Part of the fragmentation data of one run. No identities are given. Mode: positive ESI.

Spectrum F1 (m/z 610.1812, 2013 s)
m/e | 149.0445 | 167.0551 | 221.0837 | 225.0423 | 239.0943 | 266.9982 | 281.0506 | 285.0091 | 299.0611 | 326.9644 | 344.9756 | 355.0691 | 359.0268 | 373.0801 | 400.9838 | 415.0353 | 418.9943 | 489.0551
INTENSITY | 167 | 54 | 265 | 25 | 153 | 28 | 125 | 285 | 211 | 10 | 48 | 999 | 12 | 17 | 103 | 95 | 80 | 21

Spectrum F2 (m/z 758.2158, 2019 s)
m/e | 124.9994 | 149.0445 | 167.0550 | 184.0728 | 221.0837 | 223.0634 | 225.0419 | 239.0940 | 281.0504 | 285.0090 | 299.0609 | 326.9640 | 341.0170 | 344.9754 | 355.0695 | 359.0274 | 415.0359 | 418.9918
INTENSITY | 31 | 364 | 111 | 999 | 163 | 15 | 184 | 101 | 249 | 117 | 438 | 27 | 145 | 148 | 82 | 347 | 106 | 16

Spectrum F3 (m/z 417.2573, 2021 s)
m/e | 151.1731 | 209.1370 | 225.1913 | 295.2962 | 301.0491 | 329.1023 | 332.1056 | 355.2212 | 356.1852 | 357.1671 | 359.2284 | 361.1445 | 372.9950 | 381.3109 | 398.4691 | 399.3221 | 400.2776 | 417.2606
INTENSITY | 81 | 98 | 94 | 160 | 104 | 236 | 81 | 93 | 101 | 136 | 211 | 84 | 85 | 88 | 82 | 999 | 514 | 482

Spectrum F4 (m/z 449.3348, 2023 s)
m/e | 109.0798 | 141.0697 | 287.2495 | 310.2706 | 321.2829 | 323.3138 | 349.2877 | 363.9953 | 375.2578 | 387.1775 | 389.2597 | 391.4035 | 403.3210 | 405.2042 | 413.3974 | 431.3458 | 432.3638 | 433.2495
INTENSITY | 55 | 60 | 88 | 43 | 44 | 58 | 93 | 65 | 110 | 77 | 286 | 167 | 69 | 65 | 105 | 999 | 247 | 240

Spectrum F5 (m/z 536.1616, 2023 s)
m/e | 147.0651 | 149.0444 | 167.0550 | 221.0834 | 223.0629 | 225.0422 | 239.0941 | 281.0503 | 297.0816 | 299.0609 | 326.9642 | 341.0168 | 344.9752 | 355.0686 | 359.0275 | 415.0352 | 503.1051
INTENSITY | 23 | 484 | 138 | 102 | 105 | 34 | 63 | 561 | 17 | 999 | 43 | 73 | 202 | 25 | 165 | 450 | 27

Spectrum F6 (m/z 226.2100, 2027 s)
m/e | 122.1308 | 123.0698 | 126.1395 | 136.1195 | 138.1472 | 141.1641 | 149.1575 | 150.1248 | 151.1844 | 166.0965 | 167.1273 | 168.1360 | 170.1368 | 180.0664 | 184.1495 | 194.1268 | 208.1347 | 209.1919
INTENSITY | 40 | 54 | 49 | 43 | 23 | 122 | 41 | 298 | 15 | 505 | 999 | 89 | 19 | 24 | 35 | 19 | 318 | 135

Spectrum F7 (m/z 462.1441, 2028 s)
m/e | 275.2096 | 276.1174 | 349.3832 | 377.1572 | 384.0851 | 385.2387 | 387.3860 | 402.2661 | 404.3019 | 406.4453 | 417.6693 | 420.4462 | 421.5112 | 427.3916 | 443.6956 | 444.4751 | 445.1850 | 445.9317
INTENSITY | 17 | 11 | 11 | 64 | 14 | 16 | 11 | 11 | 28 | 14 | 32 | 11 | 13 | 44 | 58 | 162 | 999 | 35

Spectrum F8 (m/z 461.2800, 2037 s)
m/e | 255.2161 | 269.1889 | 291.2614 | 311.2426 | 329.2433 | 343.2539 | 376.2679 | 377.2853 | 387.2754 | 401.2776 | 403.3771 | 405.3607 | 417.3807 | 425.4054 | 426.4382 | 443.3825 | 444.3150 | 453.0782
INTENSITY | 61 | 76 | 74 | 96 | 70 | 79 | 120 | 74 | 87 | 134 | 332 | 93 | 132 | 163 | 109 | 999 | 325 | 266

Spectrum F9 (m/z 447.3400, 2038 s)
m/e | 85.1176 | 287.3510 | 289.2156 | 305.2420 | 307.2785 | 335.3665 | 343.1279 | 349.3151 | 354.8567 | 371.7980 | 387.2842 | 389.4189 | 403.3224 | 411.4332 | 429.3581 | 430.3215 | 431.2581 | 439.4332
INTENSITY | 42 | 23 | 330 | 24 | 108 | 36 | 31 | 25 | 24 | 47 | 45 | 55 | 34 | 25 | 331 | 161 | 999 | 44

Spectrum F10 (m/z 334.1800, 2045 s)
m/e | 101.0988 | 109.0841 | 131.0511 | 167.1248 | 169.1877 | 171.1776 | 183.1522 | 204.1562 | 207.2125 | 227.1531 | 246.2542 | 249.2354 | 257.1749 | 274.1815 | 299.1940 | 316.3491 | 317.1968 | 317.8083
INTENSITY | 173 | 230 | 128 | 299 | 146 | 120 | 131 | 293 | 209 | 103 | 119 | 125 | 234 | 314 | 453 | 469 | 999 | 138

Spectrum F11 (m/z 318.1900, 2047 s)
m/e | 98.9183 | 141.0358 | 143.1404 | 154.9833 | 157.0693 | 169.1450 | 187.1064 | 191.2466 | 234.1844 | 243.1692 | 248.9806 | 258.1718 | 283.2287 | 290.3074 | 299.1775 | 300.2167 | 301.1595 | 309.3317
INTENSITY | 51 | 53 | 59 | 42 | 212 | 90 | 43 | 49 | 53 | 115 | 60 | 50 | 138 | 44 | 75 | 354 | 999 | 48

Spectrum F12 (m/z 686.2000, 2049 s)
m/e | 149.0445 | 167.0547 | 221.0833 | 225.0426 | 239.0937 | 285.0092 | 299.0617 | 341.0162 | 342.0173 | 343.0142 | 355.0689 | 356.0686 | 357.0661 | 359.0273 | 360.0283 | 361.0246 | 429.0870 | 431.0850
INTENSITY | 479 | 211 | 474 | 477 | 341 | 224 | 216 | 408 | 238 | 440 | 482 | 276 | 613 | 909 | 559 | 999 | 213 | 477

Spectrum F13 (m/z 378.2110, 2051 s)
m/e | 96.9106 | 115.1358 | 123.1171 | 209.1570 | 248.1916 | 315.2375 | 318.9486 | 320.3662 | 333.2997 | 334.2743 | 336.3510 | 340.3309 | 343.2413 | 349.2928 | 360.3088 | 361.2623 | 362.1045 | 370.0853
INTENSITY | 93 | 177 | 87 | 70 | 81 | 128 | 91 | 83 | 84 | 118 | 147 | 70 | 89 | 77 | 999 | 720 | 88 | 91

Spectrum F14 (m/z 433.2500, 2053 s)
m/e | 98.9839 | 109.1010 | 208.9523 | 210.9491 | 212.9471 | 397.3068
INTENSITY | 999 | 16 | 108 | 117 | 19 | 14

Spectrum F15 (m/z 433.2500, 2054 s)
m/e | 209.0950 | 210.9827 | 275.2666 | 289.2917 | 293.3436 | 319.0241 | 321.0520 | 321.9636 | 323.0500 | 345.2575 | 371.2014 | 373.2386 | 389.2873 | 391.2725 | 397.4202 | 415.4030 | 416.3908 | 425.0066
INTENSITY | 74 | 153 | 39 | 38 | 45 | 183 | 999 | 86 | 804 | 67 | 42 | 38 | 44 | 41 | 120 | 458 | 269 | 56

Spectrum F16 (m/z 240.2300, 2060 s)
m/e | 86.1031 | 123.1517 | 150.0843 | 152.0726 | 164.1864 | 165.1447 | 180.1457 | 181.2078 | 195.1483 | 198.2225 | 208.1924 | 212.1836 | 222.2399 | 223.2680
INTENSITY | 45 | 13 | 12 | 12 | 164 | 19 | 95 | 999 | 26 | 29 | 12 | 11 | 147 | 107

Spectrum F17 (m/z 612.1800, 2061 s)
m/e | 149.0444 | 221.0834 | 223.0799 | 239.0939 | 241.0911 | 281.0504 | 283.0475 | 285.0086 | 286.0087 | 287.0056 | 299.0609 | 301.0577 | 355.0685 | 356.0692 | 357.0663 | 402.9818 | 417.0335 | 420.9911
INTENSITY | 243 | 303 | 128 | 200 | 80 | 121 | 84 | 265 | 117 | 197 | 184 | 175 | 675 | 381 | 999 | 139 | 130 | 94

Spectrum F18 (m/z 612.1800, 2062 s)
m/e | 221.0942 | 223.1236 | 269.0398 | 281.0605 | 282.1269 | 283.0733 | 355.1363 | 356.1113 | 357.1178 | 371.1002 | 372.1983 | 373.1278 | 417.1802 | 491.1183 | 579.2046 | 593.3652 | 594.4658 | 595.4045
INTENSITY | 26 | 14 | 16 | 32 | 27 | 44 | 583 | 368 | 999 | 38 | 23 | 58 | 16 | 14 | 83 | 21 | 58 | 121

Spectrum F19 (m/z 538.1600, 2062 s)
m/e | 149.0444 | 150.0435 | 151.0410 | 167.0549 | 221.0837 | 223.0639 | 281.0503 | 282.0505 | 283.0475 | 299.0610 | 300.0612 | 301.0580 | 344.9752 | 345.9755 | 346.9731 | 361.0247 | 416.0350 | 417.0333
INTENSITY | 790 | 100 | 207 | 265 | 132 | 114 | 459 | 188 | 525 | 763 | 362 | 999 | 135 | 95 | 353 | 179 | 90 | 533

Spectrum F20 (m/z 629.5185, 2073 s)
m/e | 98.0962 | 363.2728 | 364.2789 | 431.3350 | 444.3450 | 461.3326 | 475.3977 | 487.3963 | 500.4088 | 517.3954 | 543.4595 | 556.4702 | 557.4766 | 614.4947 | 629.5198
INTENSITY | 6 | 16 | 8 | 172 | 5 | 28 | 69 | 23 | 8 | 341 | 74 | 7 | 8 | 16 | 999

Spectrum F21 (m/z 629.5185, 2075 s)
m/e | 364.3348 | 431.4552 | 444.3730 | 461.5007 | 475.4456 | 487.5113 | 500.5775 | 517.4896 | 518.1141 | 528.6294 | 543.5671 | 569.3239 | 571.5793 | 573.6263 | 599.7482 | 611.5563 | 612.6461
INTENSITY | 39 | 208 | 11 | 50 | 91 | 73 | 11 | 999 | 49 | 13 | 158 | 12 | 12 | 12 | 18 | 34 | 26

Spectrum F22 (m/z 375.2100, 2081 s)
m/e | 139.0883 | 179.1165 | 231.2483 | 263.2213 | 265.0821 | 271.0301 | 273.3045 | 287.2328 | 291.2423 | 299.2855 | 301.2180 | 313.3758 | 331.1908 | 333.2490 | 339.3589 | 340.3268 | 357.3338 | 358.2755
INTENSITY | 94 | 59 | 75 | 148 | 89 | 182 | 135 | 119 | 85 | 94 | 155 | 147 | 85 | 112 | 163 | 122 | 999 | 422

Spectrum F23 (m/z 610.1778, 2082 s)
m/e | 149.0443 | 167.0548 | 221.0834 | 225.0421 | 239.0940 | 266.9982 | 281.0503 | 285.0087 | 299.0608 | 339.0381 | 344.9758 | 355.0686 | 359.0265 | 373.0785 | 400.9834 | 415.0350 | 418.9940 | 489.0534
INTENSITY | 146 | 46 | 241 | 25 | 157 | 26 | 120 | 270 | 217 | 10 | 50 | 999 | 13 | 17 | 104 | 93 | 73 | 24

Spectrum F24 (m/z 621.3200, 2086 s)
m/e | 243.1889 | 296.9465 | 325.1294 | 375.2585 | 413.2195 | 475.4352 | 485.4699 | 491.4113 | 501.2853 | 545.1316 | 547.2370 | 559.7627 | 561.3508 | 563.3528 | 577.7002 | 585.3420 | 603.3951 | 604.5002
INTENSITY | 94 | 93 | 98 | 81 | 99 | 77 | 111 | 144 | 120 | 225 | 94 | 94 | 511 | 249 | 96 | 76 | 999 | 310

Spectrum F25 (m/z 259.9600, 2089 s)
m/e | 123.1240 | 153.1236 | 159.1940 | 163.0529 | 165.1896 | 169.1278 | 175.1890 | 185.1173 | 186.1244 | 190.2118 | 197.1401 | 200.2142 | 216.1155 | 225.1862 | 241.2281 | 242.2043 | 243.1046 | 257.7711
INTENSITY | 69 | 77 | 69 | 79 | 71 | 136 | 78 | 99 | 53 | 113 | 91 | 124 | 157 | 234 | 192 | 391 | 999 | 49

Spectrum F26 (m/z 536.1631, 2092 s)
m/e | 147.0650 | 149.0444 | 167.0549 | 221.0834 | 223.0627 | 225.0421 | 239.0939 | 281.0503 | 297.0816 | 299.0608 | 326.9642 | 341.0167 | 344.9751 | 355.0684 | 359.0275 | 415.0351 | 503.1054
INTENSITY | 23 | 513 | 161 | 100 | 96 | 38 | 63 | 603 | 18 | 999 | 41 | 75 | 215 | 24 | 166 | 455 | 27

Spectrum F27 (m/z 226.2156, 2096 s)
m/e | 72.1046 | 86.1227 | 123.1672 | 123.9649 | 140.1339 | 141.1358 | 143.1628 | 150.1367 | 154.1464 | 166.1233 | 167.2094 | 173.1358 | 183.2300 | 185.0249 | 190.0804 | 208.1973 | 209.2149 | 222.9291
INTENSITY | 15 | 237 | 41 | 22 | 17 | 189 | 25 | 213 | 20 | 500 | 999 | 15 | 21 | 20 | 35 | 338 | 178 | 15

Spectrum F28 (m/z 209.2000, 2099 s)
m/e | 84.1178 | 97.1263 | 113.1210 | 117.0469 | 135.0869 | 149.1315 | 150.1771 | 151.0779 | 152.1047 | 153.0334 | 158.9892 | 165.0984 | 166.1252 | 167.1179 | 179.1804 | 181.2123 | 191.1011 | 192.0178
INTENSITY | 20 | 16 | 75 | 25 | 44 | 272 | 25 | 47 | 40 | 41 | 15 | 29 | 36 | 270 | 15 | 96 | 999 | 127

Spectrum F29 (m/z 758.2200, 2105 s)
m/e | 125.0002 | 149.0444 | 167.0552 | 184.0727 | 221.0835 | 225.0421 | 239.0941 | 281.0503 | 285.0086 | 299.0608 | 326.9636 | 341.0168 | 344.9746 | 355.0688 | 359.0274 | 415.0356 | 429.0868 | 475.0019
INTENSITY | 14 | 292 | 76 | 999 | 161 | 126 | 96 | 235 | 67 | 394 | 18 | 157 | 89 | 141 | 299 | 159 | 28 | 20

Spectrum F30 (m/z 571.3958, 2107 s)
m/e | 203.1427 | 325.2781 | 371.3571 | 372.3354 | 399.3631 | 436.9039 | 441.3089 | 482.5719 | 497.3604 | 511.3396 | 513.4470 | 525.5685 | 526.3288 | 528.7022 | 536.4194 | 553.3430 | 554.4908 | 563.0896
INTENSITY | 88 | 115 | 142 | 170 | 115 | 133 | 199 | 104 | 138 | 361 | 210 | 97 | 88 | 136 | 109 | 846 | 892 | 999

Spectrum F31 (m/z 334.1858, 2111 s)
m/e | 113.0948 | 115.1329 | 131.0947 | 141.0957 | 149.0601 | 157.0476 | 167.0128 | 169.1981 | 171.1694 | 204.2176 | 229.1192 | 257.3220 | 274.2495 | 290.0973 | 299.2004 | 306.2084 | 316.2465 | 317.2932
INTENSITY | 222 | 150 | 126 | 212 | 192 | 202 | 132 | 343 | 316 | 289 | 153 | 193 | 180 | 125 | 263 | 155 | 999 | 693

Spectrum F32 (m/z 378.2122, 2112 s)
m/e | 113.1510 | 123.1398 | 137.0850 | 139.1567 | 176.1559 | 195.1422 | 231.2809 | 264.1390 | 293.1048 | 301.3387 | 318.2560 | 319.2253 | 332.2151 | 342.4112 | 343.3127 | 360.4017 | 361.3099 | 362.1947
INTENSITY | 270 | 217 | 117 | 141 | 102 | 156 | 169 | 107 | 232 | 105 | 389 | 122 | 108 | 195 | 331 | 955 | 999 | 199

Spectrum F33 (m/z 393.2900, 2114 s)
m/e | 113.0826 | 114.1015 | 149.0423 | 150.0277 | 151.1586 | 155.0859 | 167.1133 | 263.2301 | 279.3421 | 280.2083 | 281.2063 | 333.2562 | 335.3886 | 337.3702 | 347.3520 | 357.3963 | 375.3460 | 376.4258
INTENSITY | 134 | 75 | 261 | 195 | 176 | 98 | 62 | 109 | 95 | 172 | 458 | 145 | 103 | 58 | 89 | 90 | 999 | 140

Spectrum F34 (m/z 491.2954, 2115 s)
m/e | 281.0931 | 358.1199 | 371.2458 | 387.4062 | 402.1102 | 403.1612 | 417.2545 | 427.7150 | 431.2692 | 433.2784 | 435.0482 | 445.2824 | 455.3547 | 456.2336 | 462.9609 | 473.3300 | 474.3174 | 483.1840
INTENSITY | 49 | 46 | 47 | 48 | 45 | 150 | 56 | 70 | 197 | 230 | 82 | 58 | 135 | 55 | 84 | 999 | 198 | 102

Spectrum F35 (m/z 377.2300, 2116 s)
m/e | 122.8565 | 149.1943 | 195.2221 | 221.1514 | 231.2685 | 233.2027 | 265.2247 | 271.2772 | 279.2494 | 293.3432 | 303.3647 | 307.3677 | 317.2012 | 319.2225 | 333.8035 | 342.3772 | 359.3256 | 360.2711
INTENSITY | 70 | 41 | 163 | 39 | 36 | 35 | 34 | 47 | 49 | 60 | 38 | 46 | 172 | 61 | 34 | 94 | 999 | 179

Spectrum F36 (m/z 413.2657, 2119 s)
m/e | 129.0539 | 171.1183 | 255.2771 | 267.2301 | 269.2533 | 283.2804 | 301.2044 | 302.1483 | 311.0355 | 339.1822 | 351.3353 | 353.2579 | 355.3292 | 367.3136 | 377.4399 | 394.7304 | 395.4191 | 396.4128
INTENSITY | 134 | 100 | 399 | 81 | 349 | 197 | 999 | 228 | 82 | 97 | 65 | 173 | 196 | 114 | 65 | 107 | 745 | 121

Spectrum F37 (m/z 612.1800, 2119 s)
m/e | 149.0444 | 221.0835 | 222.0843 | 223.0798 | 239.0941 | 281.0503 | 283.0474 | 285.0087 | 286.0090 | 287.0057 | 299.0609 | 301.0580 | 355.0687 | 356.0695 | 357.0665 | 402.9812 | 417.0339 | 420.9917
INTENSITY | 227 | 277 | 83 | 114 | 179 | 120 | 80 | 289 | 80 | 209 | 205 | 163 | 655 | 380 | 999 | 142 | 128 | 84

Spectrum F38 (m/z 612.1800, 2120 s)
m/e | 221.1204 | 221.9866 | 267.0779 | 281.0741 | 282.1549 | 283.0209 | 355.0629 | 356.1024 | 357.0847 | 371.1053 | 372.1462 | 373.2020 | 491.1666 | 554.4062 | 579.1668 | 593.6089 | 594.6497 | 595.4399
INTENSITY | 34 | 15 | 15 | 38 | 20 | 46 | 636 | 432 | 999 | 34 | 21 | 77 | 22 | 22 | 86 | 34 | 64 | 106

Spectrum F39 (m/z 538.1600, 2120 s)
m/e | 149.0444 | 151.0410 | 167.0551 | 221.0833 | 223.0641 | 281.0503 | 282.0506 | 283.0476 | 299.0608 | 300.0615 | 301.0580 | 343.0143 | 344.9749 | 346.9732 | 361.0247 | 415.0352 | 416.0361 | 417.0334
INTENSITY | 723 | 210 | 235 | 98 | 118 | 430 | 191 | 501 | 777 | 357 | 999 | 96 | 109 | 275 | 164 | 83 | 101 | 710

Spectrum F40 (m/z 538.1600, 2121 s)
m/e | 281.0681 | 282.0802 | 283.0576 | 453.1055 | 505.1533 | 521.1658 | 522.1678
INTENSITY | 72 | 43 | 113 | 11 | 365 | 999 | 23

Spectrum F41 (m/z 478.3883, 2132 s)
m/e | 291.0724 | 309.2126 | 351.2310 | 360.2694 | 391.4073 | 393.4685 | 404.2672 | 415.3271 | 418.3148 | 420.2808 | 433.1956 | 434.4325 | 436.4198 | 443.2872 | 460.3951 | 461.2824 | 469.2679 | 470.0024
INTENSITY | 81 | 84 | 80 | 79 | 185 | 106 | 124 | 134 | 241 | 88 | 126 | 82 | 125 | 183 | 999 | 945 | 81 | 149

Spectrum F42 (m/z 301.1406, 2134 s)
m/e | 171.1253 | 177.1848 | 189.7753 | 197.1631 | 199.0348 | 201.1941 | 213.1264 | 217.1630 | 219.1819 | 240.2644 | 240.9831 | 256.1601 | 259.2117 | 259.9997 | 265.2132 | 273.3442 | 283.3494 | 284.1362
INTENSITY | 152 | 111 | 75 | 98 | 126 | 92 | 146 | 215 | 75 | 152 | 182 | 182 | 364 | 79 | 105 | 78 | 999 | 375

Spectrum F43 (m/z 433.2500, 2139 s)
m/e | 98.9839 | 100.9877 | 208.9522 | 210.9491 | 212.9464 | 320.9184 | 322.9152 | 363.0228
INTENSITY | 999 | 12 | 263 | 357 | 42 | 78 | 42 | 15

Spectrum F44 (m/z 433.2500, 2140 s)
m/e | 208.9201 | 210.9500 | 275.1830 | 289.2356 | 319.0676 | 320.1404 | 320.9123 | 321.9287 | 322.8947 | 323.8503 | 343.0956 | 345.1365 | 371.1483 | 373.1981 | 397.3798 | 398.2692 | 415.3088 | 416.3353
INTENSITY | 71 | 156 | 38 | 36 | 139 | 47 | 999 | 80 | 710 | 77 | 37 | 82 | 36 | 96 | 68 | 74 | 320 | 279

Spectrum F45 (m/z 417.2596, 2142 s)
m/e | 169.1649 | 191.1140 | 197.2023 | 269.2402 | 297.1864 | 319.3727 | 329.1389 | 333.1163 | 340.2245 | 343.2465 | 357.2423 | 359.2815 | 361.2027 | 372.2950 | 381.3692 | 382.2249 | 399.4435 | 400.3011
INTENSITY | 95 | 101 | 76 | 83 | 88 | 90 | 226 | 53 | 52 | 110 | 176 | 150 | 105 | 65 | 192 | 174 | 999 | 447

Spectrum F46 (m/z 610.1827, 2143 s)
m/e | 149.0446 | 167.0550 | 221.0837 | 225.0420 | 239.0943 | 266.9984 | 268.9775 | 281.0507 | 285.0091 | 299.0611 | 344.9757 | 355.0692 | 359.0286 | 373.0800 | 400.9839 | 415.0357 | 418.9944 | 489.0545
INTENSITY | 151 | 51 | 237 | 27 | 158 | 28 | 10 | 121 | 284 | 209 | 50 | 999 | 12 | 19 | 103 | 98 | 75 | 24

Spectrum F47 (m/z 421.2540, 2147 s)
m/e | 155.0532 | 193.1391 | 251.2177 | 267.2910 | 277.1525 | 295.2258 | 309.2620 | 333.3233 | 336.0547 | 359.2119 | 361.3335 | 362.7604 | 363.3874 | 375.3806 | 377.2332 | 385.4099 | 403.3681 | 404.3450
INTENSITY | 148 | 69 | 55 | 97 | 75 | 63 | 85 | 71 | 68 | 48 | 163 | 115 | 146 | 118 | 51 | 124 | 999 | 239

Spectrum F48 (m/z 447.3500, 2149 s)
m/e | 85.0944 | 141.0942 | 149.0585 | 289.1691 | 307.2786 | 343.0962 | 359.4131 | 362.2885 | 370.2250 | 387.2952 | 388.1578 | 389.4039 | 411.2854 | 412.3633 | 429.3605 | 430.3578 | 431.1233 | 439.1397
INTENSITY | 36 | 219 | 40 | 364 | 201 | 47 | 31 | 38 | 30 | 94 | 30 | 106 | 81 | 44 | 369 | 115 | 999 | 94

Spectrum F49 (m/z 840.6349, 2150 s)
m/e | 199.2507 | 207.9833 | 227.1523 | 271.2238 | 359.2526 | 654.7623 | 655.7728 | 656.6876 | 709.8932 | 742.6398 | 753.6353 | 755.0009 | 755.8278 | 783.0114 | 794.4677 | 797.5730 | 822.5632 | 823.6129
INTENSITY | 47 | 34 | 999 | 51 | 58 | 26 | 686 | 21 | 23 | 34 | 50 | 25 | 65 | 36 | 48 | 22 | 86 | 133

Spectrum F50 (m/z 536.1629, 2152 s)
m/e | 147.0651 | 149.0444 | 167.0549 | 221.0835 | 223.0628 | 225.0423 | 239.0939 | 281.0503 | 283.0299 | 297.0811 | 299.0609 | 326.9644 | 341.0166 | 344.9752 | 355.0689 | 359.0274 | 415.0352 | 503.1058
INTENSITY | 21 | 482 | 148 | 98 | 100 | 34 | 62 | 581 | 16 | 16 | 999 | 41 | 87 | 203 | 22 | 157 | 465 | 26

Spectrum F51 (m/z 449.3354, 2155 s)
m/e | 123.0558 | 251.2129 | 323.2102 | 343.3784 | 349.2733 | 361.2983 | 365.0964 | 375.2076 | 389.2616 | 390.2285 | 391.2882 | 392.1557 | 403.4906 | 413.3136 | 414.6947 | 431.3659 | 432.1133 | 433.2039
INTENSITY | 75 | 71 | 90 | 71 | 74 | 73 | 75 | 80 | 287 | 79 | 199 | 90 | 89 | 144 | 81 | 999 | 271 | 349

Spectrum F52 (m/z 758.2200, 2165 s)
m/e | 149.0444 | 167.0550 | 184.0727 | 221.0832 | 225.0419 | 239.0939 | 281.0503 | 285.0079 | 295.1014 | 299.0608 | 341.0164 | 344.9763 | 355.0685 | 359.0272 | 415.0352 | 429.0872 | 475.0016 | 503.1065
INTENSITY | 202 | 67 | 999 | 145 | 110 | 96 | 240 | 29 | 21 | 476 | 149 | 60 | 214 | 276 | 270 | 164 | 29 | 59

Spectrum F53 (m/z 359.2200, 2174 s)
m/e | 149.0253 | 197.1930 | 199.0889 | 217.0467 | 233.1000 | 236.0867 | 271.1038 | 277.1269 | 289.3265 | 299.3021 | 300.2339 | 301.1342 | 315.2271 | 323.3199 | 327.2529 | 331.2791 | 341.2968 | 342.3146
INTENSITY | 103 | 91 | 95 | 96 | 98 | 81 | 136 | 98 | 72 | 144 | 76 | 93 | 158 | 102 | 102 | 79 | 999 | 359

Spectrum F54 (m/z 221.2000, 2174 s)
m/e | 161.0956 | 175.1114 | 179.1057 | 193.1219 | 203.1059 | 221.2005
INTENSITY | 6 | 6 | 9 | 5 | 7 | 999

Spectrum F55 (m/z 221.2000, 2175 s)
m/e | 109.1012 | 111.1117 | 113.1401 | 123.1668 | 125.0498 | 132.9228 | 135.1391 | 161.0504 | 163.0811 | 165.1565 | 175.1633 | 177.0760 | 179.2182 | 185.1857 | 193.2152 | 200.9144 | 203.0780 | 203.9710
INTENSITY | 39 | 54 | 57 | 46 | 59 | 66 | 40 | 193 | 103 | 107 | 231 | 49 | 168 | 78 | 98 | 33 | 999 | 189

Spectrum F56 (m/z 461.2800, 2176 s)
m/e | 289.3214 | 329.2314 | 341.3716 | 373.3306 | 376.0799 | 377.0932 | 385.3899 | 387.2997 | 401.3224 | 403.3290 | 405.2903 | 417.3593 | 426.3525 | 427.4194 | 429.3643 | 443.4727 | 444.3707 | 453.1093
INTENSITY | 100 | 75 | 79 | 91 | 88 | 77 | 76 | 171 | 222 | 210 | 155 | 86 | 113 | 77 | 79 | 999 | 251 | 331

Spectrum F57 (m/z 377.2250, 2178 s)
m/e | 99.1088 | 111.1402 | 123.1589 | 157.1553 | 169.1776 | 196.1758 | 250.8958 | 315.2256 | 318.2747 | 319.3339 | 320.3226 | 325.1981 | 327.3653 | 342.1953 | 343.3307 | 360.4048 | 361.3223 | 362.1404
INTENSITY | 72 | 179 | 109 | 84 | 78 | 107 | 103 | 90 | 142 | 105 | 82 | 111 | 133 | 147 | 190 | 999 | 683 | 84

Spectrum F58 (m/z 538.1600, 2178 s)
m/e | 149.0442 | 150.0432 | 151.0410 | 167.0548 | 221.0831 | 223.0640 | 281.0502 | 282.0503 | 283.0473 | 299.0606 | 300.0612 | 301.0579 | 343.0133 | 346.9727 | 361.0247 | 415.0338 | 416.0355 | 417.0333
INTENSITY | 774 | 94 | 222 | 263 | 119 | 110 | 484 | 209 | 553 | 867 | 372 | 999 | 103 | 283 | 239 | 115 | 111 | 812

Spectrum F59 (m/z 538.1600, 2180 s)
m/e | 281.0670 | 282.0703 | 283.0973 | 299.1574 | 480.4642 | 503.5557 | 504.4532 | 505.1692 | 519.5673 | 521.1453 | 521.9720
INTENSITY | 77 | 40 | 104 | 10 | 13 | 14 | 25 | 349 | 23 | 999 | 18

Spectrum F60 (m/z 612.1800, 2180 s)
m/e | 149.0443 | 221.0835 | 222.0835 | 223.0799 | 239.0941 | 281.0510 | 283.0480 | 285.0087 | 286.0087 | 287.0059 | 299.0611 | 300.0611 | 301.0580 | 355.0688 | 356.0694 | 357.0664 | 402.9818 | 417.0332
INTENSITY | 227 | 259 | 84 | 120 | 194 | 112 | 84 | 255 | 101 | 200 | 175 | 83 | 150 | 595 | 361 | 999 | 117 | 103

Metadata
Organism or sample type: Homo sapiens
MS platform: LTQ Orbitrap Velos
Method: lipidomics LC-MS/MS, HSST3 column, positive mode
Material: primary lung fibroblasts
Treatment: icMERS-CoV infection
Time: 36 h
Title: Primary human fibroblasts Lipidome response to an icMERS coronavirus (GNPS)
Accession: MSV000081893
